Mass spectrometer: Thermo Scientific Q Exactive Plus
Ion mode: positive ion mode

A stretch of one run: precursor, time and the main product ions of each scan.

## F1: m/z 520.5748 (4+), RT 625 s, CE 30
177.112	999
221.139	651
237.076	458
199.125	407
243.152	305
155.099	239
193.050	211
238.079	209
265.165	185
146.094	159
229.652	134
251.665	112
221.641	104
283.175	100

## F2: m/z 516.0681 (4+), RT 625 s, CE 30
177.112	999
221.139	594
199.125	413
155.099	274
243.152	245
146.094	198
265.165	154
168.107	129
283.175	124
164.104	104
199.627	94
175.097	91
221.641	85
177.614	78

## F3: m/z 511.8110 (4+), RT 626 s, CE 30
177.112	999
221.139	445
199.125	400
155.099	283
146.094	228
237.076	179
243.152	150
168.107	120
283.175	111
265.165	108
164.104	107
193.050	101
175.097	93
281.102	85

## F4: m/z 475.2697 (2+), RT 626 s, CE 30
110.036	999
89.060	627
133.086	285
281.102	227
193.049	215
325.128	205
237.076	149
458.243	148
369.155	141
295.147	122
317.159	120
88.023	112
339.173	99
110.538	93

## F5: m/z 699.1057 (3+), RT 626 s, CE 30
177.112	999
693.766	810
699.107	793
693.432	591
221.139	516
694.101	334
229.652	330
251.665	300
199.125	251
273.678	217
243.152	210
155.099	202
694.431	178
207.638	173

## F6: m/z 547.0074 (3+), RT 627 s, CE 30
133.086	999
177.112	494
221.139	248
199.125	147
124.081	118
243.151	115
205.107	113
532.002	111
251.665	98
229.652	91
532.335	88
131.070	85
526.327	82
117.091	80

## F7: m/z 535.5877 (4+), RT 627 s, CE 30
177.112	999
221.139	644
199.125	398
243.152	317
155.099	203
265.165	203
229.652	174
251.665	152
273.678	125
221.640	124
283.175	115
207.639	105
270.840	102
285.515	99

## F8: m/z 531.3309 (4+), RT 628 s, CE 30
177.112	999
221.139	618
199.125	383
243.152	227
155.099	202
237.076	195
265.165	174
146.094	143
229.652	133
221.640	112
251.665	111
283.175	108
168.107	106
273.678	102

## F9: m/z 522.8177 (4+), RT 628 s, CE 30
177.112	999
221.139	488
199.125	400
237.076	300
155.099	287
146.094	242
168.107	161
243.152	155
193.050	129
283.176	119
164.105	99
265.165	96
175.097	89
327.201	82

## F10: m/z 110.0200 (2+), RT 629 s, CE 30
68.247	999
97.426	674
68.251	464
82.840	218
211.238	216
65.975	212
58.841	184

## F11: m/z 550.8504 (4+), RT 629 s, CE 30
177.112	999
221.139	617
199.125	377
243.152	292
251.665	233
229.652	225
265.165	203
155.099	191
542.589	185
273.678	164
546.846	157
542.338	155
270.840	133
300.191	130

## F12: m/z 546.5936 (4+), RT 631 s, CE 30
177.112	999
237.076	726
221.138	661
193.050	565
199.125	418
243.152	301
265.164	205
251.665	198
155.099	185
229.652	182
273.678	159
283.175	134
221.640	123
207.639	117

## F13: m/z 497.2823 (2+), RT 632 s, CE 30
110.036	999
89.060	772
133.086	436
281.102	251
193.049	225
325.128	191
480.258	166
87.044	155
237.075	145
369.155	133
177.112	120
73.029	118
88.023	115
110.538	109

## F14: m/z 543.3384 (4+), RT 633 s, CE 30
177.112	999
221.139	520
199.125	349
243.152	198
155.099	177
229.652	166
251.665	159
175.097	159
265.165	156
539.334	155
539.084	126
207.639	116
273.678	107
535.079	107

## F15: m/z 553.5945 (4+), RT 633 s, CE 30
177.112	999
221.139	644
237.076	566
199.125	435
243.152	290
155.099	222
265.165	195
193.050	194
229.652	155
251.665	138
273.678	123
872.543	112
168.107	110
283.175	109

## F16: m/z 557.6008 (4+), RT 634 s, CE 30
177.112	999
221.139	704
199.125	360
243.152	277
251.665	267
229.652	254
265.165	184
155.099	176
285.516	139
207.639	128
270.840	121
283.176	117
273.678	114
221.640	114

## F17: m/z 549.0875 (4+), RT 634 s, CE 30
177.112	999
221.139	638
199.125	446
243.152	286
155.099	275
265.165	205
237.076	163
193.050	150
168.107	137
283.175	113
229.652	111
175.096	105
221.641	105
243.653	93

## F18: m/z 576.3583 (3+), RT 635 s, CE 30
133.086	999
177.112	505
193.050	295
221.139	280
237.076	252
205.107	152
199.125	141
570.684	137
229.652	130
251.665	127
243.152	123
576.360	123
561.352	120
124.081	99

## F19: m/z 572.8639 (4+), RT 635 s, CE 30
177.112	999
221.139	582
199.125	361
243.152	247
251.665	234
229.652	227
568.859	210
564.602	186
273.678	185
265.165	173
207.639	148
564.352	148
300.191	128
568.608	125

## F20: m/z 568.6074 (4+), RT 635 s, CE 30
177.112	999
221.139	631
237.076	403
193.050	396
199.125	381
243.151	293
251.665	208
265.164	187
229.652	181
273.678	156
207.639	121
295.691	120
270.840	115
285.515	107

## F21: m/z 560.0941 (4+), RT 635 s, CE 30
177.112	999
221.138	591
199.125	440
155.099	303
243.152	254
265.165	153
168.107	136
283.175	123
221.640	121
175.096	108
199.627	107
164.104	92
327.202	87
229.652	81

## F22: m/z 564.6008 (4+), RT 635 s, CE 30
177.112	999
221.138	714
199.125	417
243.152	293
155.099	270
265.165	224
229.652	168
237.076	148
251.665	144
283.175	117
207.638	112
168.107	111
221.640	107
273.678	104

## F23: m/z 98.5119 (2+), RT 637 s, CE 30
81.070	999
79.055	567
67.831	468
87.004	298
131.974	160
67.827	149
113.963	149
72.937	140
55.055	136
57.935	128
71.049	94
53.039	83
88.004	70
111.929	64

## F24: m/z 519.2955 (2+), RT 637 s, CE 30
89.060	999
110.036	964
133.086	521
193.050	276
281.102	259
87.044	240
177.112	196
325.129	192
73.029	176
237.076	175
103.039	171
369.155	136
510.782	130
110.538	124

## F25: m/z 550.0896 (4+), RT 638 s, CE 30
177.112	999
221.139	522
199.125	348
155.099	201
243.152	138
265.164	127
229.652	120
221.639	116
175.096	116
283.175	116
168.107	112
235.117	103
199.627	102
236.641	88

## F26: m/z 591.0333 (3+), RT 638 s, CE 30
133.086	999
177.112	512
221.139	249
591.035	152
199.125	150
205.107	138
229.652	124
251.665	124
124.081	118
576.027	112
243.151	110
576.362	106
585.359	101
243.650	97

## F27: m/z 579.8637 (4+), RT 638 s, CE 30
177.112	999
221.139	658
199.125	453
243.152	334
265.165	220
251.665	206
229.652	205
273.678	129
283.176	124
221.640	116
270.840	104
309.191	103
175.097	101
207.639	101

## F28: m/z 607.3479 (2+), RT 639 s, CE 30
193.050	999
237.076	863
89.060	628
133.086	403
149.023	249
110.036	171
87.044	137
177.112	129
607.351	100
598.836	90
194.053	80
281.102	80
238.079	72
960.596	69

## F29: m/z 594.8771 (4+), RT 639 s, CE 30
177.112	999
221.139	596
199.125	334
590.872	305
243.152	264
251.665	230
229.652	215
586.616	211
591.123	211
265.165	190
273.678	187
590.622	186
470.266	177
345.182	163

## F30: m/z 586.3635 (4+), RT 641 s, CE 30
177.112	999
221.139	698
199.125	460
243.152	340
237.076	287
265.165	224
229.652	206
251.665	176
281.102	132
283.176	132
207.639	129
193.050	122
273.678	116
221.640	115

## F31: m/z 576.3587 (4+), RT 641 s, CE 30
177.112	999
221.139	524
237.076	333
199.125	317
572.354	250
251.665	203
243.152	186
229.652	181
193.050	177
572.105	170
265.165	163
175.097	153
281.102	152
258.654	128

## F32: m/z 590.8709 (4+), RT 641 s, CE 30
237.076	999
177.112	503
221.139	313
193.049	294
199.125	202
238.079	148
243.152	144
229.652	101
273.678	86
265.165	86
251.665	85
281.102	77
175.096	65
283.175	65

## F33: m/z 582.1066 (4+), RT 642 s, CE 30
177.112	999
221.138	646
199.125	403
243.151	291
265.164	189
175.097	146
229.652	132
221.640	131
168.107	125
283.175	96
178.115	88
243.652	87
251.665	83
199.627	80

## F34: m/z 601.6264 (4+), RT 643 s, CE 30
177.112	999
221.139	544
199.125	372
229.652	270
243.152	247
251.665	223
265.165	207
273.678	158
285.516	141
207.639	132
283.175	128
299.139	111
295.692	110
270.840	107

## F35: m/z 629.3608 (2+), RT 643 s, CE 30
193.050	999
237.076	913
89.060	585
133.086	389
149.023	241
629.362	156
110.036	152
620.848	144
177.112	139
87.044	125
281.102	96
238.079	80
1004.623	76
194.053	69

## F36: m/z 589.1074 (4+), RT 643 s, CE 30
177.112	999
221.139	536
199.125	462
243.152	197
168.107	157
265.164	151
283.175	110
175.097	103
221.640	103
190.120	95
164.104	95
199.627	93
327.202	80
177.614	76

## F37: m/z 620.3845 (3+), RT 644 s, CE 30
133.086	999
237.076	650
177.112	509
193.050	435
620.385	335
221.139	226
605.379	166
614.710	162
205.107	138
149.024	126
199.125	120
605.713	116
251.665	111
615.044	110

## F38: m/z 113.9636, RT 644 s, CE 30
67.790	999
97.423	493
67.786	316
91.100	116

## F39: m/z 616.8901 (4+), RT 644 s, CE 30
177.112	999
221.139	540
612.885	479
612.635	306
199.125	283
613.135	270
608.629	229
243.152	225
229.652	207
251.664	198
273.678	181
265.164	152
207.639	117
285.516	116

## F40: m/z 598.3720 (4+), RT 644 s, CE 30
177.112	999
221.139	545
237.076	519
281.102	352
199.125	333
193.050	261
243.152	254
594.367	247
251.665	213
229.652	188
175.097	157
265.164	156
594.116	144
273.678	130

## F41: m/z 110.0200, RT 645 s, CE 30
67.885	999
97.424	475
63.986	109

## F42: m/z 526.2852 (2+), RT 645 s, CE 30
110.036	999
89.060	732
133.086	454
103.039	420
193.050	378
237.076	324
87.044	287
281.102	213
325.128	183
177.112	176
88.023	161
73.029	132
149.023	125
369.153	123

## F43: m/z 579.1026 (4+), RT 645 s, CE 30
177.112	999
221.139	482
199.125	377
175.097	242
243.152	241
265.165	181
199.627	122
190.120	114
168.107	105
235.118	101
191.092	96
229.652	95
251.665	90
221.640	85

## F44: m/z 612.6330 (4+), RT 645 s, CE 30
237.076	999
177.112	515
221.139	307
193.050	295
199.125	161
243.152	149
238.079	143
229.652	123
251.665	101
265.165	94
273.678	79
180.102	72
281.103	71
285.516	62

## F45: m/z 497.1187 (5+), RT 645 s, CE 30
177.112	999
221.139	513
199.125	404
243.152	259
265.165	158
251.665	151
300.192	141
229.652	133
285.517	123
283.176	111
207.639	111
221.641	107
295.691	105
490.511	100

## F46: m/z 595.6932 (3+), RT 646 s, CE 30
133.086	999
177.112	484
470.265	415
345.181	409
221.139	239
595.695	153
131.070	151
199.126	128
124.081	122
471.269	108
251.665	96
155.099	92
146.094	90
243.151	81

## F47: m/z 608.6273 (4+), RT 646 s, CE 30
177.112	999
180.102	768
303.171	633
221.139	600
199.125	389
484.245	323
243.152	300
229.652	209
265.165	194
605.123	161
237.076	158
251.665	145
193.050	145
325.128	143

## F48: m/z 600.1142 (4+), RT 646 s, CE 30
177.112	999
221.139	602
199.125	420
243.152	262
168.107	181
265.164	172
283.175	136
175.096	132
237.076	99
199.627	95
221.640	88
327.202	84
190.120	81
177.614	76

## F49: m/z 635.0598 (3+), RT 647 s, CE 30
133.086	999
177.112	526
635.061	339
193.050	336
237.076	313
221.139	280
629.385	189
205.107	144
199.125	140
620.054	134
229.652	132
629.720	125
620.389	123
251.665	122

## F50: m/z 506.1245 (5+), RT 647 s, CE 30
177.112	999
221.139	566
199.125	374
243.151	221
265.165	157
229.652	138
251.665	125
283.176	118
221.640	118
285.516	91
270.840	91
273.678	88
499.114	85
300.192	84

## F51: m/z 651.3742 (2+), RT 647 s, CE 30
237.076	999
193.050	917
133.086	414
149.023	243
651.376	224
110.036	208
642.862	137
177.112	133
281.102	101
238.079	82
1048.648	68
643.363	67
194.053	64
325.128	61

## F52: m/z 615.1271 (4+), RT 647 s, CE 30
177.112	999
221.139	637
199.125	463
237.076	330
243.152	257
193.050	198
265.165	185
238.079	117
283.175	113
229.652	112
175.096	109
221.640	95
243.652	93
251.665	93

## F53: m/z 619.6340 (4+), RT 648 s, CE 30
177.112	999
221.139	537
199.125	371
243.152	340
251.665	195
229.652	178
265.165	168
237.076	161
616.129	133
175.096	127
273.678	125
207.639	111
283.175	110
193.050	106

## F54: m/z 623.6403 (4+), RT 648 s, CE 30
177.112	999
221.139	649
199.125	346
243.152	294
229.652	187
251.665	186
265.164	179
270.840	130
300.192	123
295.691	120
273.677	111
285.516	110
283.175	104
175.096	102

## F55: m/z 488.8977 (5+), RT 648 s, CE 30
177.112	999
221.139	463
199.125	400
168.107	179
243.151	155
283.175	115
265.164	97
327.202	97
190.120	88
415.253	80
371.228	78
199.627	73
221.641	72
175.096	67

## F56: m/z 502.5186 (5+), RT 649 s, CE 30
177.112	999
221.139	641
199.125	389
243.152	258
265.164	176
229.653	169
273.677	163
251.665	147
207.639	141
221.640	139
237.076	113
283.175	113
270.839	97
285.515	94

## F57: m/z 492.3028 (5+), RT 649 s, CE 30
177.112	999
221.138	584
199.125	412
243.151	248
243.651	174
265.165	139
175.097	112
205.107	104
283.174	101
488.055	100
591.363	97
251.665	96
265.664	95
650.405	93

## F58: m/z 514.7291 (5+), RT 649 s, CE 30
177.112	999
221.139	614
199.125	435
243.152	238
265.164	197
229.652	191
507.919	150
285.515	145
508.119	141
251.665	136
295.691	128
300.192	118
273.678	111
283.175	110

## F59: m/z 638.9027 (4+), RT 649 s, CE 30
177.112	999
221.139	582
634.898	546
199.125	363
635.149	302
634.647	285
243.152	251
229.652	230
251.665	197
630.641	185
273.677	153
265.164	153
638.907	153
630.392	142

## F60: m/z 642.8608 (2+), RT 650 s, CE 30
237.076	999
89.060	570
133.086	461
193.049	368
110.036	203
177.112	184
149.023	135
281.102	125
238.079	88
221.139	86
1048.646	60
102.067	51
325.129	48
199.125	48

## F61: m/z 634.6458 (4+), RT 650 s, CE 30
237.076	999
177.112	872
221.139	520
193.049	366
199.125	306
281.102	269
243.152	205
229.652	190
251.665	151
238.079	150
207.639	126
265.164	117
273.677	117
175.096	107

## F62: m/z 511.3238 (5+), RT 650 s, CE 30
177.112	999
221.139	486
199.125	364
243.152	292
265.163	160
251.665	147
229.652	146
207.638	126
273.677	113
285.515	105
283.176	100
221.641	97
300.191	88
591.365	85

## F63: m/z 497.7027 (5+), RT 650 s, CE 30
177.112	999
221.138	434
199.125	383
243.152	181
283.175	134
265.164	117
175.096	97
199.627	96
327.201	92
371.228	89
190.120	76
221.641	66
177.614	65
415.254	64

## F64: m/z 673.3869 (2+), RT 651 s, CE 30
193.049	999
237.076	841
133.086	380
673.388	300
149.023	256
110.036	178
177.112	144
664.875	139
281.102	81
194.053	75
238.079	68
665.376	63
1092.675	58
325.128	51

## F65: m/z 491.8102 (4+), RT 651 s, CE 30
177.112	999
431.335	979
221.138	512
199.125	297
155.099	251
432.338	235
413.324	222
274.225	220
243.152	203
384.298	192
146.094	175
265.164	158
205.107	147
273.222	133

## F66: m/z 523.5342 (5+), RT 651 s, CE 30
221.139	999
199.125	676
243.152	393
265.165	298
229.652	287
251.665	286
273.678	238
270.840	234
517.125	223
285.515	209
300.191	206
516.924	203
283.175	190
221.640	179

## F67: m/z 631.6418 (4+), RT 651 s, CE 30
177.112	999
221.138	547
627.386	404
199.125	327
631.643	327
627.636	243
627.136	241
243.152	197
175.096	149
229.652	147
251.664	133
627.888	120
265.164	118
283.176	112

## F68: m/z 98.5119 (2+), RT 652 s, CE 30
81.070	999
79.054	619
87.004	199
53.039	168
72.938	135
113.964	134
55.055	129
97.010	100
70.066	99
131.974	94
88.004	74
57.935	72
76.499	60
161.673	60

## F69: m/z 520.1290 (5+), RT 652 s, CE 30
221.138	999
199.125	818
243.152	483
229.652	339
265.164	334
251.665	313
285.516	269
273.678	221
221.641	212
207.639	194
300.190	177
283.174	161
295.692	155
327.201	140

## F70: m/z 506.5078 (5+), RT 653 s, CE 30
207.065	999
177.112	534
221.138	242
199.125	229
489.233	216
208.069	113
490.237	72
243.152	64
283.175	61
175.097	54
190.121	51
327.200	50
265.165	49
199.627	44

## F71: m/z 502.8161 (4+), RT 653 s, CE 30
177.112	999
221.138	500
199.125	378
155.099	245
265.663	244
243.152	238
205.107	219
243.650	219
146.094	151
635.392	149
664.746	147
265.165	133
273.678	129
175.096	123

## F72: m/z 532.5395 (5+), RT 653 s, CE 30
221.139	999
199.125	677
243.152	399
525.731	314
229.652	298
251.665	280
265.165	273
295.691	231
525.931	213
273.678	196
283.176	192
300.191	191
285.515	171
207.639	170

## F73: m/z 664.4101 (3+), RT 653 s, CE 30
237.076	999
664.413	633
177.112	588
193.050	369
221.139	367
281.102	212
658.738	179
251.665	163
649.406	149
205.107	148
243.152	147
199.125	147
149.024	137
229.652	132

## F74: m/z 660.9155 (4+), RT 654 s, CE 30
656.911	999
221.139	727
657.161	565
656.663	521
199.125	438
243.152	339
652.654	328
660.921	314
229.652	288
251.665	261
657.412	233
273.678	232
652.408	205
207.639	190

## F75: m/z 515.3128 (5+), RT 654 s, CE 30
177.112	999
221.139	548
199.125	402
243.152	187
265.164	147
283.175	140
327.201	98
190.120	95
199.627	87
371.229	80
221.640	76
177.614	73
415.255	65
178.116	65

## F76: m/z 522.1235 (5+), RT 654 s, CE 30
221.139	999
199.125	617
243.152	426
265.165	314
229.652	218
283.176	193
251.665	180
221.641	174
273.677	127
256.165	117
353.217	113
207.639	112
295.690	111
243.653	109

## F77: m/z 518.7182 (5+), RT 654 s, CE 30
221.139	999
199.125	616
243.152	412
265.165	300
283.176	217
221.641	148
178.116	135
327.202	126
199.627	122
190.119	120
229.652	117
243.653	114
309.192	110
371.227	108

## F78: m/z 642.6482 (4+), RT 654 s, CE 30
177.112	999
638.393	684
221.139	547
642.650	530
199.125	356
638.642	343
638.144	337
237.076	233
243.152	210
229.652	208
251.665	184
193.050	184
325.129	169
634.137	168

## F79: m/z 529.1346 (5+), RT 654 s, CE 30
221.139	999
199.126	599
243.152	381
229.652	304
265.165	303
251.665	263
273.678	184
199.627	161
271.173	154
207.639	151
283.175	149
317.705	141
295.693	140
353.218	133

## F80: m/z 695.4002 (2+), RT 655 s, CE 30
237.076	999
193.050	681
133.086	342
695.401	259
149.023	197
110.036	189
177.112	118
686.888	114
281.102	92
238.079	88
687.390	70
325.128	63
369.154	57
1136.699	55

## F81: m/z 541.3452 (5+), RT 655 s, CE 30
221.139	999
199.125	636
243.152	315
265.165	261
229.652	261
534.536	261
534.736	234
317.705	233
251.665	233
300.191	179
295.691	176
534.336	171
283.175	169
199.627	152

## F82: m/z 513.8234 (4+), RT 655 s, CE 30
177.112	999
221.139	547
199.125	331
243.152	277
265.662	241
679.419	220
205.107	211
243.650	210
155.099	199
229.652	178
221.639	159
287.676	158
635.393	154
146.094	145

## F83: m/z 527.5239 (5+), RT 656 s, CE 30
221.139	999
199.125	803
243.152	396
265.165	320
199.627	204
283.175	190
221.641	173
229.653	169
190.120	146
371.228	134
327.202	126
243.655	115
251.664	115
415.254	114

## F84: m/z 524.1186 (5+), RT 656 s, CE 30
221.139	999
199.125	679
243.152	428
283.175	265
265.165	215
190.120	192
221.640	169
327.203	162
199.627	157
371.229	140
243.651	126
591.359	116
309.190	115
520.575	114

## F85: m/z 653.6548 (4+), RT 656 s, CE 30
653.656	999
649.400	985
221.139	928
649.650	834
199.125	567
649.153	565
243.152	359
251.665	318
229.652	318
273.678	308
648.724	296
265.165	284
649.900	272
283.175	216

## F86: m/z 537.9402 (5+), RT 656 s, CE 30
221.139	999
199.125	661
243.151	428
265.165	276
273.678	223
251.665	212
229.651	195
207.639	191
285.515	185
221.640	179
300.191	172
283.176	154
309.191	145
305.868	133

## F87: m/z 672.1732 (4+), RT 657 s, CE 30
667.918	999
668.168	908
237.076	903
221.138	856
672.173	835
667.668	670
193.049	651
199.125	554
251.665	463
668.420	418
229.652	373
273.678	308
325.129	277
243.151	270

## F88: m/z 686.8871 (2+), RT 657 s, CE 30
237.076	999
193.050	391
133.086	390
110.036	254
281.102	172
177.112	163
149.023	148
238.079	78
221.138	70
325.128	62
1136.699	60
102.068	47
369.155	42
199.125	33

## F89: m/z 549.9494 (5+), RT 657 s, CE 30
221.139	999
199.125	658
543.341	516
243.152	453
543.541	371
543.141	304
251.665	303
265.165	302
229.652	275
546.746	224
273.678	223
300.190	204
546.946	198
285.516	194

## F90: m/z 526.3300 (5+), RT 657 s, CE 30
221.139	999
199.125	550
243.152	382
265.165	221
283.175	188
251.666	157
207.639	138
190.120	133
229.652	126
221.640	124
300.192	115
327.202	109
309.191	100
239.149	100

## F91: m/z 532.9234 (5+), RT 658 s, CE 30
221.139	999
199.125	934
243.152	357
265.165	291
283.175	244
199.627	222
327.201	212
190.120	200
221.641	177
371.229	143
415.253	125
237.076	121
353.215	112
459.279	109
